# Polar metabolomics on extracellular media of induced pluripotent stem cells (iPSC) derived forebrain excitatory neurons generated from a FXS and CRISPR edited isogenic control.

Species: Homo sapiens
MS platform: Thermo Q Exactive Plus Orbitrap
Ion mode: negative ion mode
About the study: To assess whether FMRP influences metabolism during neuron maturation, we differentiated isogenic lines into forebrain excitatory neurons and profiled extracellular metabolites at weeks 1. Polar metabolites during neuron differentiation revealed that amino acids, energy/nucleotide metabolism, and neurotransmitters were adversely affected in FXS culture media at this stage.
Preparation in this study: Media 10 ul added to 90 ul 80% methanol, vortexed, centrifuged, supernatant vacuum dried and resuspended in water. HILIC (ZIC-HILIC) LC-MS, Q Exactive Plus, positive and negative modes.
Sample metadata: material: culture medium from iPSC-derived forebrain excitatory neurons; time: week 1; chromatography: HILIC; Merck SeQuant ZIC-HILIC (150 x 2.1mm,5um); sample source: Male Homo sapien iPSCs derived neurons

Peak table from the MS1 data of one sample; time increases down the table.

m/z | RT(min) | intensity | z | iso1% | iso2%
192.077 | 14.35 | 4.1e4 | - | - | -
172.070 | 14.35 | 4.0e4 | - | - | -
141.030 | 14.35 | 3.7e4 | - | - | -
266.116 | 14.35 | 3.2e4 | - | - | -
122.071 | 14.35 | 3.2e4 | - | - | -
135.038 | 14.37 | 3.1e4 | - | - | -
160.892 | 14.40 | 3.4e4 | - | - | -
185.046 | 14.42 | 6.5e4 | - | - | -
230.068 | 14.42 | 5.7e4 | - | - | -
215.093 | 14.42 | 4.9e4 | - | - | -
201.089 | 14.42 | 3.7e4 | - | - | -
156.894 | 14.42 | 3.0e4 | - | - | -
121.059 | 14.42 | 3.0e4 | - | - | -
238.073 | 14.42 | 4.0e4 | - | - | -
225.089 | 14.44 | 9.9e4 | - | - | -
165.077 | 14.44 | 7.3e4 | - | - | -
186.067 | 14.44 | 4.3e4 | - | - | -
192.919 | 14.44 | 3.3e4 | - | - | -
210.078 | 14.47 | 1.3e5 | - | - | -
144.044 | 14.47 | 3.3e4 | - | - | -
108.032 | 14.47 | 3.3e4 | - | - | -
131.043 | 14.47 | 3.2e4 | - | - | -
172.062 | 14.49 | 2.4e5 | - | - | -
214.073 | 14.49 | 1.7e5 | - | - | -
184.062 | 14.49 | 1.6e5 | - | - | -
112.039 | 14.49 | 1.5e5 | - | - | -
117.020 | 14.49 | 1.5e5 | - | - | -
183.067 | 14.49 | 1.2e5 | - | - | -
213.089 | 14.49 | 1.2e5 | - | - | -
147.030 | 14.49 | 1.1e5 | - | - | -
160.062 | 14.49 | 1.1e5 | - | - | -
174.078 | 14.49 | 1.0e5 | - | - | -
162.078 | 14.49 | 9.4e4 | - | - | -
159.030 | 14.49 | 9.4e4 | - | - | -
132.019 | 14.49 | 9.2e4 | - | - | -
191.093 | 14.49 | 9.2e4 | - | - | -
137.046 | 14.49 | 8.9e4 | - | - | -
199.073 | 14.49 | 7.9e4 | - | - | -
211.073 | 14.49 | 7.9e4 | - | - | -
172.051 | 14.49 | 7.7e4 | - | - | -
